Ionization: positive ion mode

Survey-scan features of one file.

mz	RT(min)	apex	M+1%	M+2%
143.956	3.75	6.1e0	-	-
112.014	3.76	1.3e1	-	-
635.078	3.78	4.6e1	-	-
585.545	3.78	1.9e1	-	-
683.094	3.78	1.8e1	-	-
288.028	3.78	1.1e1	-	-
461.121	3.79	2.7e1	-	-
607.127	3.79	1.5e1	-	-
460.289	3.79	1.2e1	-	-
1217.205	3.80	4.0e1	-	-
1739.416	3.80	2.2e1	-	-
682.076	3.80	1.7e1	-	-
1194.302	3.80	1.4e1	-	-
1796.364	3.81	4.1e1	-	-
318.207	3.81	2.8e1	-	-
318.045	3.81	1.5e1	-	-
1799.379	3.81	9.1e0	-	-
724.057	3.81	1.8e1	-	-
604.135	3.81	1.5e1	-	-
1505.264	3.81	6.1e0	-	-
128.956	3.82	2.7e1	-	-
141.962	3.83	3.3e1	-	-
636.075	3.83	1.8e1	-	-
182.085	3.83	1.1e1	-	-
431.291	3.84	3.5e1	-	-
318.035	3.85	2.4e1	-	-
130.971	3.86	2.8e1	-	-
1199.224	3.86	4.5e1	-	-
1727.441	3.86	2.4e1	-	-
341.143	3.87	3.1e1	-	-
601.108	3.87	2.3e1	-	-
587.141	3.88	4.0e1	-	-
565.519	3.88	1.3e1	-	-
331.562	3.88	1.1e1	-	-
169.055	3.89	1.6e1	-	-
1175.331	3.91	4.2e1	-	-
209.157	3.92	4.9e1	-	-
627.166	3.92	3.9e1	-	-
659.147	3.92	1.6e1	-	-
664.560	3.92	6.3e0	-	-
614.478	3.92	3.2e1	-	-
662.092	3.92	2.0e1	-	-
969.645	3.92	1.4e1	-	-
667.086	3.93	4.4e1	-	-
1273.229	3.93	1.9e1	-	-
333.040	3.94	2.4e1	-	-
642.273	3.96	1.4e1	-	-
640.782	3.97	3.9e1	-	-
113.966	3.97	4.5e1	-	-
128.953	3.97	4.5e1	-	-
158.008	3.97	1.2e1	-	-
130.972	3.99	4.4e1	-	-
355.074	4.00	4.0e1	-	-
186.961	4.00	2.9e1	-	-
378.165	4.00	1.5e1	-	-
115.970	4.00	1.2e1	-	-
632.313	4.01	3.1e1	87	-
263.141	4.02	2.8e1	-	-
112.020	4.02	9.1e0	-	-
141.960	4.03	3.7e1	-	-
603.115	4.03	3.0e1	-	-
660.805	4.03	2.5e1	-	-
592.627	4.05	3.2e1	-	-
433.118	4.05	2.2e1	-	-
1151.290	4.06	3.4e1	-	-
1521.296	4.07	4.6e1	-	-
925.199	4.07	1.6e1	-	-
479.037	4.08	2.8e1	-	-
604.121	4.08	1.1e1	-	-
613.167	4.09	2.9e1	-	-
481.977	4.09	1.5e1	-	-
841.098	4.10	3.8e1	-	-
481.102	4.10	2.0e1	-	-
337.067	4.10	1.4e1	-	-
435.028	4.10	1.4e1	-	-
102.093	4.10	7.1e0	-	-
151.043	4.11	5.0e1	-	-
159.103	4.13	3.3e1	-	-
141.960	4.14	2.9e1	-	-
691.305	4.14	1.2e1	-	-
141.059	4.14	1.6e1	-	-
613.134	4.14	1.4e1	-	-
664.082	4.15	4.7e1	-	-
619.067	4.15	4.6e1	-	-
774.207	4.15	3.8e1	-	-
445.115	4.15	3.3e1	-	-
589.109	4.15	1.3e1	-	-
900.152	4.15	1.2e1	-	-
591.614	4.16	3.8e1	-	-
665.083	4.16	3.4e1	-	-
1749.397	4.16	2.1e1	-	-
565.861	4.16	1.6e1	-	-
331.060	4.16	1.4e1	-	-
666.069	4.16	1.1e1	-	-
115.966	4.16	7.1e0	-	-
587.149	4.17	4.9e1	-	-
145.935	4.18	1.1e1	-	-
158.002	4.19	1.1e1	-	-
112.962	4.19	8.1e0	-	-
261.056	4.19	7.1e0	-	-
612.167	4.20	3.2e1	-	-
154.982	4.20	9.8e0	-	-
114.973	4.20	7.1e0	-	-
111.024	4.21	2.2e1	-	-
655.196	4.21	1.8e1	-	-
110.018	4.21	6.1e0	-	-
130.970	4.23	4.3e1	-	-
330.245	4.23	3.7e1	-	-
141.960	4.24	4.3e1	-	-
128.953	4.25	3.5e1	-	-
1211.324	4.27	3.2e1	-	-
738.060	4.27	1.4e1	-	-
623.624	4.27	7.1e0	-	-
595.421	4.28	4.4e1	151	-
633.124	4.28	3.5e1	-	-
648.588	4.28	2.3e1	-	-
346.236	4.29	1.8e1	-	-
171.999	4.29	8.1e0	-	-
971.271	4.29	6.1e0	-	-
597.717	4.30	3.5e1	-	-
619.145	4.30	2.1e1	-	-
339.082	4.30	5.0e1	-	-
577.152	4.31	3.2e1	-	-
582.149	4.31	1.7e1	-	-
613.162	4.32	1.2e1	-	-
662.364	4.32	6.1e0	-	-
111.993	4.33	8.8e0	-	-
113.966	4.34	4.6e1	-	-
171.993	4.34	8.1e0	-	-
130.968	4.35	4.2e1	-	-
579.168	4.35	4.1e1	27	-
112.016	4.35	9.3e0	-	-
742.201	4.36	2.9e1	-	-
197.080	4.37	4.5e1	-	-
426.030	4.37	2.4e1	-	-
609.300	4.37	2.0e1	-	-
105.036	4.38	4.3e1	-	-
779.187	4.38	4.3e1	-	-
1567.322	4.38	3.8e1	-	-
567.167	4.38	2.7e1	-	-
147.046	4.39	2.4e1	-	-
623.131	4.40	4.2e1	-	-
1249.352	4.41	4.8e1	68	-
630.032	4.41	2.5e1	-	-
625.936	4.41	2.1e1	-	-
1874.519	4.41	2.0e1	-	-
1272.300	4.41	1.4e1	-	-
373.255	4.42	3.7e1	-	-
1304.282	4.42	3.5e1	-	-
1573.417	4.42	2.9e1	-	-
647.155	4.43	4.2e1	-	-
340.054	4.43	2.5e1	-	-
113.965	4.46	4.5e1	-	-
114.977	4.46	9.1e0	-	-
112.964	4.46	1.3e1	-	-
518.202	4.46	1.2e1	-	-
235.184	4.47	2.7e1	-	-
186.959	4.47	2.7e1	-	-
594.163	4.47	1.9e1	-	-
112.018	4.47	1.1e1	-	-
420.187	4.47	7.9e0	-	-
737.079	4.48	4.6e1	-	-
578.162	4.48	1.9e1	-	-
339.079	4.49	2.1e1	-	-
143.958	4.49	8.1e0	-	-
593.155	4.51	5.2e1	-	-
802.218	4.51	3.3e1	-	-
359.228	4.51	2.5e1	-	-
128.953	4.52	4.1e1	-	-
591.177	4.52	7.1e0	-	-
158.008	4.53	1.4e1	-	-
756.321	4.53	1.4e1	-	-
169.979	4.53	9.1e0	-	-
130.970	4.54	4.8e1	-	-
701.130	4.54	9.1e0	-	-
668.141	4.54	8.1e0	-	-
415.113	4.56	2.4e1	-	-
772.361	4.57	1.4e1	-	-
316.229	4.59	4.1e1	-	-
143.116	4.59	1.5e1	-	-
235.186	4.59	1.4e1	-	-
582.141	4.60	1.6e1	-	-
112.017	4.60	1.6e1	-	-
169.983	4.60	1.3e1	-	-
107.070	4.61	1.4e1	-	-
163.133	4.62	4.5e1	-	-
611.170	4.62	4.3e1	-	-
363.146	4.62	3.8e1	-	-
378.104	4.62	2.9e1	-	-
592.151	4.62	7.1e0	-	-
128.956	4.63	4.1e1	-	-
437.996	4.63	3.2e1	-	-
233.085	4.63	4.3e1	-	-
607.184	4.63	2.3e1	-	-
612.164	4.63	1.7e1	-	-
141.961	4.64	4.3e1	-	-
670.173	4.65	4.4e1	42	-
193.086	4.65	1.5e1	-	-
102.092	4.65	7.1e0	-	-
565.167	4.68	2.8e1	-	-
